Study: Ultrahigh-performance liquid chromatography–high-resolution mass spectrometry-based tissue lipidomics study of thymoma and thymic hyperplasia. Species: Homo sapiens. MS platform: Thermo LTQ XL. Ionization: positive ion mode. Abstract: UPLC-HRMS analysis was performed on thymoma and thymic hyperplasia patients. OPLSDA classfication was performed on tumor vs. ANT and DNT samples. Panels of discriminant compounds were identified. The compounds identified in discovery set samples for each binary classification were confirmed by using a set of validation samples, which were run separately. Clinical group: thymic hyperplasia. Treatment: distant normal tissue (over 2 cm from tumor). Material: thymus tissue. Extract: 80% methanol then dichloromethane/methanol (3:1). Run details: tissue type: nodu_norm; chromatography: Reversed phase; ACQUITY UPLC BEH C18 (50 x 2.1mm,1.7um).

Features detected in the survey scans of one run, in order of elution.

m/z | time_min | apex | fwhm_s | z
828.702 | 14.27 | 3.1e3 | 5 | -
198.271 | 14.28 | 1.1e4 | 13 | -
385.342 | 14.28 | 8.8e3 | 17 | -
774.599 | 14.28 | 8.6e3 | 10 | 1
488.393 | 14.28 | 5.6e3 | 19 | -
384.384 | 14.28 | 5.5e3 | 20 | -
145.017 | 14.28 | 3.2e3 | 31 | -
1000.789 | 14.28 | 2.8e3 | 23 | -
192.138 | 14.28 | 2.8e3 | 20 | -
429.415 | 14.30 | 1.6e4 | 17 | -
784.665 | 14.30 | 1.0e4 | 9 | 1
338.331 | 14.30 | 9.5e3 | 27 | -
593.596 | 14.30 | 9.4e3 | 8 | 1
706.596 | 14.30 | 8.7e3 | 8 | 1
457.399 | 14.30 | 8.7e3 | 60 | -
117.146 | 14.30 | 2.9e3 | 16 | -
734.628 | 14.32 | 7.6e3 | 8 | -
638.654 | 14.32 | 5.9e3 | 13 | -
157.134 | 14.32 | 5.6e3 | 9 | -
279.094 | 14.32 | 3.2e3 | 56 | -
787.601 | 14.32 | 3.2e3 | 13 | -
129.102 | 14.32 | 3.1e3 | 20 | -
815.699 | 14.33 | 3.3e4 | 8 | 1
198.268 | 14.33 | 9.8e3 | 7 | -
384.376 | 14.33 | 6.2e3 | 27 | -
190.106 | 14.33 | 3.3e3 | 27 | -
721.680 | 14.33 | 2.9e3 | 35 | -
385.339 | 14.35 | 4.8e3 | 14 | -
334.112 | 14.35 | 3.9e3 | 37 | -
429.395 | 14.37 | 1.6e4 | 43 | -
212.149 | 14.37 | 4.0e3 | 41 | -
131.118 | 14.37 | 3.3e3 | 21 | -
818.590 | 14.37 | 2.7e3 | 21 | -
618.394 | 14.37 | 2.7e3 | 8 | -
806.647 | 14.37 | 2.6e3 | 10 | -
102.129 | 14.38 | 8.8e3 | 15 | -
338.321 | 14.38 | 6.6e3 | 10 | -
274.018 | 14.38 | 4.9e3 | 14 | -
523.599 | 14.38 | 4.2e3 | 56 | -
426.321 | 14.38 | 3.4e3 | 19 | -
739.627 | 14.38 | 3.2e3 | 8 | -
436.349 | 14.38 | 2.7e3 | 15 | -
198.273 | 14.40 | 9.9e3 | 7 | -
413.266 | 14.40 | 6.3e3 | 16 | -
384.384 | 14.40 | 4.6e3 | 12 | -
384.314 | 14.40 | 3.9e3 | 15 | -
429.426 | 14.40 | 3.7e3 | 14 | -
789.684 | 14.42 | 2.7e4 | 8 | 1
494.564 | 14.42 | 6.5e3 | 29 | -
404.312 | 14.42 | 2.7e3 | 8 | -
429.442 | 14.43 | 5.7e3 | 20 | -
732.613 | 14.43 | 3.3e3 | 17 | -
355.368 | 14.43 | 3.3e3 | 50 | -
827.698 | 14.45 | 1.1e4 | 14 | 1
860.268 | 14.45 | 4.5e3 | 8 | 1
178.037 | 14.45 | 4.5e3 | 68 | -
800.614 | 14.45 | 4.0e3 | 6 | -
430.397 | 14.45 | 3.7e3 | 10 | -
781.674 | 14.45 | 3.3e3 | 28 | -
768.670 | 14.45 | 2.6e3 | 14 | -
362.326 | 14.45 | 2.6e3 | 13 | -
265.144 | 14.47 | 4.1e3 | 19 | -
429.448 | 14.48 | 6.1e3 | 7 | -
161.071 | 14.48 | 4.5e3 | 31 | -
431.383 | 14.48 | 3.2e3 | 20 | -
389.397 | 14.48 | 2.9e3 | 14 | -
821.704 | 14.48 | 2.8e3 | 31 | -
174.055 | 14.48 | 2.6e3 | 21 | -
200.147 | 14.50 | 7.7e3 | 11 | -
1047.795 | 14.50 | 6.3e3 | 36 | 1
794.695 | 14.50 | 5.7e3 | 6 | -
430.421 | 14.50 | 3.6e3 | 21 | -
144.065 | 14.50 | 3.3e3 | 36 | -
871.646 | 14.50 | 3.2e3 | 13 | -
779.658 | 14.50 | 2.8e3 | 12 | -
792.669 | 14.52 | 7.4e3 | 36 | -
663.459 | 14.52 | 6.9e3 | 9 | -
786.599 | 14.52 | 6.2e3 | 37 | -
205.086 | 14.52 | 5.5e3 | 19 | -
833.711 | 14.52 | 5.4e3 | 15 | -
608.596 | 14.52 | 4.8e3 | 18 | -
814.669 | 14.52 | 4.6e3 | 8 | -
710.528 | 14.52 | 4.2e3 | 8 | -
229.199 | 14.52 | 3.3e3 | 36 | -
387.357 | 14.52 | 2.8e3 | 7 | -
384.337 | 14.53 | 2.0e4 | 20 | -
267.983 | 14.53 | 9.3e3 | 32 | -
429.389 | 14.53 | 8.3e3 | 8 | -
384.935 | 14.53 | 5.1e3 | 9 | -
726.622 | 14.53 | 4.2e3 | 22 | -
966.260 | 14.53 | 3.8e3 | 5 | -
796.665 | 14.53 | 3.6e3 | 14 | -
679.670 | 14.53 | 3.2e3 | 11 | -
618.407 | 14.53 | 2.9e3 | 5 | -
847.624 | 14.53 | 2.7e3 | 14 | -
634.613 | 14.55 | 2.6e4 | 7 | 1
522.596 | 14.55 | 1.3e4 | 26 | -
752.638 | 14.55 | 6.8e3 | 52 | -
1046.808 | 14.55 | 4.8e3 | 12 | -
795.689 | 14.55 | 4.5e3 | 24 | -
754.619 | 14.55 | 4.0e3 | 27 | -
147.055 | 14.55 | 2.9e3 | 10 | -
878.745 | 14.55 | 2.7e3 | 11 | -
878.699 | 14.57 | 7.8e3 | 11 | 1
471.415 | 14.57 | 5.3e3 | 29 | -
209.097 | 14.57 | 3.1e3 | 47 | -
181.101 | 14.57 | 2.6e3 | 9 | -
846.621 | 14.58 | 6.3e3 | 17 | -
338.318 | 14.58 | 3.9e3 | 15 | -
406.338 | 14.58 | 3.3e3 | 18 | -
284.331 | 14.58 | 3.3e3 | 47 | -
610.623 | 14.58 | 3.1e3 | 27 | -
635.500 | 14.58 | 3.0e3 | 24 | -
105.042 | 14.58 | 2.6e3 | 14 | -
185.173 | 14.58 | 2.5e3 | 22 | -
698.593 | 14.58 | 2.5e3 | 18 | -
766.655 | 14.60 | 1.1e4 | 23 | 1
780.633 | 14.60 | 8.7e3 | 39 | -
666.602 | 14.60 | 8.6e3 | 5 | -
384.324 | 14.60 | 6.8e3 | 15 | -
191.086 | 14.60 | 5.9e3 | 61 | -
764.649 | 14.60 | 4.6e3 | 15 | -
815.685 | 14.60 | 4.1e3 | 5 | -
471.452 | 14.60 | 3.2e3 | 15 | -
620.530 | 14.60 | 3.2e3 | 23 | -
113.071 | 14.60 | 3.1e3 | 8 | -
709.514 | 14.62 | 4.4e4 | 48 | -
681.483 | 14.62 | 3.6e4 | 45 | -
640.586 | 14.62 | 2.7e4 | 7 | 1
668.618 | 14.62 | 6.5e3 | 7 | 1
736.542 | 14.62 | 5.5e3 | 31 | -
740.639 | 14.62 | 4.6e3 | 67 | 1
758.220 | 14.62 | 4.4e3 | 3 | -
136.061 | 14.62 | 3.7e3 | 14 | -
787.602 | 14.62 | 3.3e3 | 34 | -
909.714 | 14.62 | 3.1e3 | 16 | -
241.574 | 14.62 | 3.1e3 | 9 | -
534.560 | 14.62 | 2.6e3 | 10 | -
758.605 | 14.63 | 2.0e4 | 8 | 1
614.571 | 14.63 | 1.2e4 | 65 | -
238.095 | 14.63 | 1.1e4 | 60 | -
338.330 | 14.63 | 8.3e3 | 21 | -
645.541 | 14.63 | 7.7e3 | 7 | -
920.755 | 14.63 | 7.4e3 | 24 | 1
852.682 | 14.63 | 5.9e3 | 13 | -
635.644 | 14.63 | 5.3e3 | 19 | -
152.071 | 14.63 | 5.2e3 | 106 | -
966.287 | 14.63 | 4.7e3 | 16 | -
166.086 | 14.63 | 4.1e3 | 37 | -
732.590 | 14.63 | 4.0e3 | 6 | -
685.434 | 14.63 | 3.7e3 | 56 | -
550.627 | 14.63 | 3.5e3 | 24 | -
624.628 | 14.63 | 3.1e3 | 69 | -
286.927 | 14.63 | 3.0e3 | 28 | -
274.018 | 14.63 | 2.7e3 | 15 | -
310.311 | 14.63 | 2.6e3 | 5 | -
385.341 | 14.65 | 6.7e3 | 15 | -
820.701 | 14.65 | 4.7e3 | 33 | -
455.420 | 14.65 | 3.9e3 | 70 | -
161.108 | 14.65 | 3.2e3 | 19 | -
754.659 | 14.65 | 2.9e3 | 13 | -
453.387 | 14.65 | 2.9e3 | 32 | -
315.524 | 14.65 | 2.8e3 | 6 | -
522.560 | 14.67 | 1.5e4 | 8 | 1
677.690 | 14.67 | 7.7e3 | 10 | -
384.324 | 14.67 | 6.5e3 | 20 | -
657.585 | 14.67 | 5.9e3 | 44 | -
100.112 | 14.67 | 5.7e3 | 20 | -
793.674 | 14.67 | 5.3e3 | 19 | -
848.695 | 14.67 | 2.8e3 | 7 | -
798.680 | 14.68 | 7.5e3 | 9 | 1
384.376 | 14.68 | 5.8e3 | 29 | -
615.573 | 14.68 | 5.4e3 | 24 | -
989.957 | 14.68 | 3.8e3 | 5 | -
194.118 | 14.68 | 3.6e3 | 111 | -
738.622 | 14.70 | 1.0e4 | 33 | 1
854.698 | 14.70 | 6.9e3 | 10 | 1
200.142 | 14.70 | 4.6e3 | 7 | -
580.602 | 14.70 | 4.1e3 | 9 | -
736.608 | 14.70 | 3.2e3 | 25 | -
230.124 | 14.70 | 3.1e3 | 20 | -
643.605 | 14.70 | 2.9e3 | 15 | -
300.202 | 14.70 | 2.9e3 | 29 | -
628.599 | 14.70 | 2.8e3 | 4 | -
651.675 | 14.72 | 1.7e4 | 7 | 1
223.149 | 14.72 | 1.5e4 | 92 | -
1136.801 | 14.72 | 9.9e3 | 7 | 1
209.154 | 14.72 | 5.0e3 | 12 | -
152.071 | 14.72 | 5.0e3 | 12 | -
660.639 | 14.72 | 4.8e3 | 42 | -
996.308 | 14.72 | 4.5e3 | 10 | 1
876.728 | 14.72 | 4.0e3 | 23 | -
810.636 | 14.72 | 3.7e3 | 12 | -
737.545 | 14.72 | 3.5e3 | 10 | -
384.386 | 14.72 | 3.0e3 | 7 | -
710.517 | 14.73 | 9.5e3 | 49 | -
1046.792 | 14.73 | 7.4e3 | 44 | -
296.258 | 14.73 | 3.5e3 | 8 | -
224.957 | 14.73 | 2.7e3 | 5 | -
771.611 | 14.73 | 2.7e3 | 11 | -
